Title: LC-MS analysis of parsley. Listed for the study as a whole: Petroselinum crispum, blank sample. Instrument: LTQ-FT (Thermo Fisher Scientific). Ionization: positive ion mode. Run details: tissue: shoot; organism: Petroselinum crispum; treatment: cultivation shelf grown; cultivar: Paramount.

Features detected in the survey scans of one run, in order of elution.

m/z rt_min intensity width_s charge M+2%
994.206 45.05 1.3e5 16 - -
532.202 45.05 1.1e5 20 - -
595.184 45.05 9.5e4 20 - -
561.191 45.05 8.3e4 39 - -
614.743 45.05 8.3e4 41 - -
748.635 45.05 7.4e4 23 - -
612.648 45.05 6.6e4 63 - -
673.221 45.05 6.4e4 51 - -
959.684 45.05 6.3e4 43 - -
724.231 45.05 6.0e4 20 - -
1127.647 45.05 5.4e4 57 - -
610.570 45.05 5.0e4 46 - -
493.131 45.11 1.8e5 26 - -
995.208 45.11 1.6e5 23 - -
965.247 45.11 1.4e5 20 - -
963.263 45.11 1.2e5 20 - -
562.954 45.11 9.5e4 49 - -
562.072 45.11 9.1e4 63 - -
889.337 45.11 8.6e4 19 - -
847.069 45.11 5.7e4 26 - -
483.723 45.11 5.2e4 17 - -
518.463 45.11 4.9e4 69 - -
613.692 45.11 4.0e4 23 - -
879.290 45.16 1.2e5 20 - -
469.264 45.16 7.2e4 37 - -
561.196 45.16 6.7e4 99 - -
610.563 45.16 5.5e4 114 - -
920.326 45.16 4.2e4 26 - -
964.825 45.27 1.1e5 69 - -
747.087 45.27 6.5e4 44 - -
415.159 45.32 1.6e5 43 - -
1133.325 45.32 1.2e5 25 - -
450.199 45.32 7.7e4 16 - -
593.280 45.32 4.4e4 16 - -
565.307 45.37 7.7e4 25 - -
671.256 45.42 1.3e5 27 - -
1411.374 45.42 9.9e4 23 2 -
967.429 45.42 7.3e4 35 - -
1129.997 45.42 7.1e4 22 - -
750.206 45.42 7.1e4 48 - -
